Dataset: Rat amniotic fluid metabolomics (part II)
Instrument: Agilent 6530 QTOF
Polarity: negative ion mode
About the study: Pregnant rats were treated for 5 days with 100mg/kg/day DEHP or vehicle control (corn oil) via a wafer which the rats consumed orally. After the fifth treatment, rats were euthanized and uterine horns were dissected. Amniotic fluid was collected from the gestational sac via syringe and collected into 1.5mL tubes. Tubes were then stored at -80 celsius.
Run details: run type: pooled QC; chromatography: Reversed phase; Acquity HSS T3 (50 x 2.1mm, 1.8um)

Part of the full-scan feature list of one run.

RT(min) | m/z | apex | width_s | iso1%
1.47 | 199.076 | 3.0e3 | 11 | -
1.47 | 377.151 | 2.8e3 | 12 | -
1.47 | 383.110 | 2.3e3 | 6 | -
1.47 | 430.223 | 1.6e3 | 10 | 28
1.47 | 404.113 | 1.6e3 | 10 | -
1.47 | 419.140 | 1.5e3 | 4 | -
1.47 | 207.050 | 1.4e3 | 35 | -
1.47 | 148.048 | 1.2e3 | 7 | -
1.47 | 258.082 | 1.2e3 | 6 | -
1.47 | 306.082 | 1.1e3 | 6 | -
1.47 | 308.089 | 1.0e3 | 2 | -
1.47 | 143.035 | 9.8e2 | 16 | -
1.48 | 338.181 | 3.6e3 | 6 | 21
1.48 | 88.041 | 1.8e3 | 4 | -
1.48 | 311.145 | 1.5e3 | 3 | -
1.48 | 547.534 | 1.2e3 | 8 | -
1.48 | 220.992 | 1.2e3 | 9 | -
1.48 | 213.015 | 1.1e3 | 5 | -
1.48 | 247.045 | 1.0e3 | 5 | -
1.48 | 286.103 | 9.4e2 | 5 | -
1.48 | 489.196 | 9.3e2 | 10 | -
1.49 | 73.030 | 1.5e3 | 4 | -
1.50 | 162.999 | 1.7e3 | 5 | -
1.50 | 578.287 | 1.6e3 | 10 | -
1.50 | 324.100 | 1.6e3 | 16 | -
1.50 | 324.019 | 1.1e3 | 14 | -
1.50 | 256.032 | 2.1e3 | 9 | -
1.50 | 352.073 | 1.9e3 | 9 | -
1.50 | 319.035 | 1.1e3 | 7 | -
1.50 | 386.068 | 1.0e3 | 14 | -
1.50 | 252.020 | 1.0e3 | 6 | -
1.51 | 174.077 | 2.3e3 | 4 | -
1.51 | 292.072 | 1.8e3 | 7 | -
1.51 | 162.042 | 1.7e3 | 7 | -
1.51 | 267.986 | 1.6e3 | 12 | -
1.51 | 176.091 | 1.6e3 | 10 | -
1.52 | 265.989 | 4.0e3 | 12 | -
1.52 | 225.060 | 4.0e3 | 14 | -
1.52 | 312.008 | 1.8e3 | 16 | -
1.52 | 487.197 | 1.4e3 | 8 | -
1.52 | 412.062 | 9.9e2 | 9 | -
1.53 | 276.017 | 1.8e3 | 12 | -
1.53 | 261.181 | 1.5e3 | 9 | -
1.53 | 333.989 | 1.3e3 | 8 | -
1.53 | 401.132 | 9.1e2 | 4 | -
1.54 | 205.035 | 4.8e3 | 4 | 17
1.54 | 402.111 | 2.4e3 | 11 | -
1.54 | 304.088 | 2.1e3 | 5 | -
1.54 | 483.162 | 2.0e3 | 9 | -
1.54 | 254.951 | 1.6e3 | 12 | -
1.54 | 406.103 | 1.5e3 | 6 | -
1.54 | 166.061 | 1.3e3 | 8 | -
1.54 | 118.051 | 1.1e3 | 15 | -
1.54 | 170.872 | 9.9e2 | 9 | -
1.55 | 351.148 | 4.4e3 | 11 | 20
1.55 | 303.051 | 4.3e3 | 7 | -
1.55 | 413.120 | 2.3e3 | 11 | -
1.55 | 180.062 | 2.0e3 | 5 | -
1.55 | 283.260 | 1.3e3 | 18 | -
1.55 | 482.165 | 1.3e3 | 4 | -
1.55 | 361.106 | 4.4e3 | 11 | 24
1.55 | 463.243 | 3.8e3 | 10 | -
1.55 | 240.063 | 3.6e3 | 5 | -
1.55 | 350.071 | 3.3e3 | 11 | -
1.55 | 353.076 | 2.8e3 | 10 | -
1.55 | 574.287 | 1.5e3 | 10 | -
1.56 | 436.241 | 2.5e3 | 10 | -
1.56 | 247.041 | 1.9e3 | 4 | -
1.56 | 403.105 | 1.8e3 | 4 | -
1.56 | 159.029 | 1.8e3 | 5 | -
1.56 | 328.033 | 1.4e3 | 16 | -
1.56 | 341.119 | 1.1e3 | 11 | -
1.56 | 498.210 | 1.1e3 | 10 | -
1.56 | 183.041 | 1.1e3 | 4 | -
1.57 | 256.114 | 4.1e3 | 16 | -
1.57 | 305.048 | 1.4e3 | 6 | -
1.57 | 252.023 | 1.1e3 | 5 | -
1.58 | 149.043 | 2.7e3 | 14 | -
1.58 | 313.097 | 1.9e3 | 7 | -
1.58 | 163.002 | 1.5e3 | 5 | -
1.58 | 209.065 | 1.5e3 | 28 | -
1.58 | 239.014 | 1.3e3 | 4 | -
1.58 | 329.092 | 1.1e3 | 7 | -
1.58 | 403.174 | 9.5e2 | 3 | -
1.59 | 318.086 | 2.5e3 | 11 | -
1.59 | 199.028 | 1.1e3 | 9 | -
1.60 | 232.997 | 1.5e3 | 8 | -
1.60 | 331.115 | 2.8e3 | 15 | -
1.60 | 269.085 | 1.4e3 | 20 | -
1.61 | 160.061 | 1.4e3 | 4 | -
1.65 | 142.051 | 2.6e3 | 4 | -
1.65 | 165.036 | 2.0e3 | 17 | -
1.65 | 197.045 | 2.4e3 | 7 | -
1.65 | 186.929 | 2.2e3 | 35 | -
1.66 | 128.053 | 2.5e3 | 9 | -
1.66 | 203.055 | 1.6e3 | 4 | -
1.66 | 187.027 | 1.3e3 | 16 | -
1.66 | 205.840 | 1.1e3 | 6 | -
1.66 | 248.900 | 1.1e3 | 8 | -
1.68 | 218.982 | 1.6e3 | 3 | -
